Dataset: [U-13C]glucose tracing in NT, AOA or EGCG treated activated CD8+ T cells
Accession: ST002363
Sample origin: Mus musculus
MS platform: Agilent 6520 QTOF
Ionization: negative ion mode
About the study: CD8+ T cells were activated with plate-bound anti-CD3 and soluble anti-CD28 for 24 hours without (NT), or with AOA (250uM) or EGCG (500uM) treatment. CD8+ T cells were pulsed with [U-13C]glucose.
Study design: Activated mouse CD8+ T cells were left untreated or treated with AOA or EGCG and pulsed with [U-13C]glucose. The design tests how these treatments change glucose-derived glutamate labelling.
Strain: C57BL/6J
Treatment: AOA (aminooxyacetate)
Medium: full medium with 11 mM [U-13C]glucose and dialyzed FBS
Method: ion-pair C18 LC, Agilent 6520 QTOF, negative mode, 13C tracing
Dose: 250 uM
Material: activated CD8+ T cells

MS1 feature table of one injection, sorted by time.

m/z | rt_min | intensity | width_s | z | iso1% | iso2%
816.823 | 6.05 | 2.0e3 | 4 | 1 | 78 | 28
924.819 | 6.05 | 1.8e3 | 1 | - | - | -
952.799 | 6.05 | 1.7e3 | 1 | 1 | 83 | 41
748.831 | 6.05 | 1.6e3 | 1 | - | - | -
647.859 | 6.05 | 1.6e3 | 5 | - | - | -
1190.752 | 6.06 | 2.3e3 | 4 | 1 | 57 | -
1088.778 | 6.06 | 1.4e3 | 5 | 1 | 75 | -
1020.797 | 6.06 | 1.5e3 | 3 | 1 | 84 | -
1056.782 | 6.06 | 1.6e3 | 5 | - | - | -
1060.302 | 6.06 | 1.4e3 | 9 | - | - | -
1156.770 | 6.06 | 1.3e3 | 5 | 1 | 83 | -
1122.771 | 6.07 | 3.1e3 | 6 | 1 | 46 | -
719.860 | 6.07 | 2.6e3 | 10 | - | - | -
1258.750 | 6.07 | 1.9e3 | 5 | - | - | -
952.804 | 6.07 | 1.7e3 | 3 | - | - | -
1020.789 | 6.07 | 1.3e3 | 5 | - | - | -
1191.757 | 6.07 | 1.3e3 | 6 | - | - | -
992.811 | 6.07 | 1.7e3 | 12 | - | - | -
958.321 | 6.07 | 1.5e3 | 6 | - | - | -
753.855 | 6.08 | 3.5e3 | 11 | 1 | 46 | -
788.847 | 6.08 | 2.1e3 | 11 | - | - | -
856.337 | 6.08 | 1.5e3 | 12 | 1 | 60 | -
1326.733 | 6.08 | 1.3e3 | 6 | - | - | -
957.817 | 6.08 | 3.5e3 | 12 | - | - | -
822.841 | 6.08 | 2.3e3 | 11 | - | - | -
1331.749 | 6.08 | 1.8e3 | 12 | - | - | -
1055.785 | 6.08 | 1.4e3 | 6 | - | - | -
184.058 | 6.08 | 1.4e3 | 2 | - | - | -
523.995 | 6.08 | 1.3e3 | 2 | - | - | -
250.965 | 6.08 | 1.9e3 | 14 | - | - | -
591.984 | 6.08 | 1.6e3 | 2 | - | - | -
659.969 | 6.08 | 1.6e3 | 2 | - | - | -
795.932 | 6.08 | 1.3e3 | 3 | - | - | -
992.313 | 6.09 | 1.6e3 | 11 | - | - | -
924.330 | 6.09 | 1.2e3 | 4 | - | - | -
991.811 | 6.09 | 3.5e3 | 12 | - | - | -
1195.774 | 6.09 | 2.3e3 | 12 | - | - | -
1263.762 | 6.09 | 2.2e3 | 13 | - | - | -
958.818 | 6.09 | 2.0e3 | 7 | - | - | -
794.870 | 6.09 | 1.8e3 | 2 | - | - | -
890.331 | 6.09 | 1.4e3 | 12 | 2 | 164 | -
787.848 | 6.10 | 4.3e3 | 11 | - | - | -
821.841 | 6.10 | 4.1e3 | 12 | - | - | -
889.829 | 6.10 | 4.0e3 | 13 | 1 | 57 | -
1025.805 | 6.10 | 3.2e3 | 12 | 1 | 54 | -
1399.739 | 6.10 | 1.5e3 | 11 | - | - | -
1162.282 | 6.10 | 1.2e3 | 10 | 2 | 111 | -
855.836 | 6.10 | 4.3e3 | 13 | 1 | 53 | -
923.825 | 6.10 | 4.0e3 | 12 | 1 | 52 | -
1127.786 | 6.10 | 2.8e3 | 12 | 1 | 51 | 29
1093.793 | 6.10 | 2.7e3 | 12 | 1 | 59 | -
1297.755 | 6.10 | 2.0e3 | 12 | 1 | 76 | -
720.855 | 6.10 | 1.4e3 | 6 | - | - | -
788.350 | 6.10 | 1.3e3 | 13 | 1 | 45 | -
1059.799 | 6.11 | 2.9e3 | 12 | 1 | 55 | -
1161.781 | 6.11 | 2.5e3 | 12 | 1 | 56 | -
822.344 | 6.11 | 1.5e3 | 7 | 1 | 41 | -
1467.724 | 6.11 | 1.3e3 | 12 | - | - | -
1264.765 | 6.11 | 1.3e3 | 11 | - | - | -
1365.741 | 6.11 | 1.7e3 | 12 | - | - | -
1433.731 | 6.11 | 1.4e3 | 12 | 1 | 80 | -
924.325 | 6.11 | 1.3e3 | 12 | 2 | 167 | -
1229.768 | 6.12 | 2.3e3 | 11 | 1 | 66 | -
541.986 | 6.13 | 1.8e3 | 2 | - | - | -
248.054 | 6.13 | 3.0e3 | 2 | - | - | -
677.959 | 6.13 | 1.8e3 | 2 | - | - | -
316.042 | 6.13 | 1.5e3 | 2 | - | - | -
384.027 | 6.13 | 1.4e3 | 2 | - | - | -
609.971 | 6.14 | 1.7e3 | 2 | - | - | -
180.067 | 6.14 | 1.6e3 | 2 | - | - | -
473.997 | 6.14 | 1.4e3 | 2 | - | - | -
813.930 | 6.14 | 1.4e3 | 2 | - | - | -
181.976 | 6.14 | 1.7e3 | 15 | - | - | -
745.947 | 6.14 | 1.6e3 | 2 | - | - | -
1501.725 | 6.15 | 1.2e3 | 2 | 1 | 70 | -
862.855 | 6.15 | 1.9e3 | 11 | - | - | -
1540.725 | 6.15 | 2.9e3 | 8 | - | - | -
1473.232 | 6.15 | 1.7e3 | 4 | - | - | -
690.881 | 6.16 | 1.8e3 | 11 | - | - | -
759.869 | 6.16 | 1.6e3 | 7 | - | - | -
1201.114 | 6.16 | 1.5e3 | 9 | - | - | -
1110.138 | 6.16 | 1.4e3 | 8 | - | - | -
1201.287 | 6.17 | 2.9e3 | 9 | - | - | -
1269.274 | 6.17 | 2.4e3 | 9 | - | - | -
725.376 | 6.17 | 1.7e3 | 12 | - | - | -
1201.445 | 6.17 | 1.3e3 | 6 | - | - | -
997.329 | 6.17 | 3.6e3 | 10 | 2 | 111 | -
1235.290 | 6.17 | 2.4e3 | 11 | - | - | -
1099.811 | 6.17 | 1.7e3 | 10 | - | - | -
1167.798 | 6.17 | 1.7e3 | 9 | - | - | -
1382.422 | 6.17 | 1.4e3 | 6 | - | - | -
318.953 | 6.17 | 2.3e3 | 15 | - | - | -
1337.767 | 6.17 | 1.8e3 | 9 | 1 | 33 | -
1405.077 | 6.17 | 1.3e3 | 9 | - | - | -
1133.129 | 6.17 | 1.2e3 | 8 | - | - | -
1246.449 | 6.17 | 1.2e3 | 9 | - | - | -
827.359 | 6.18 | 4.1e3 | 10 | - | - | -
1133.302 | 6.18 | 3.2e3 | 10 | - | - | -
1438.744 | 6.18 | 3.0e3 | 9 | - | - | -
759.371 | 6.18 | 2.6e3 | 11 | 2 | 55 | -
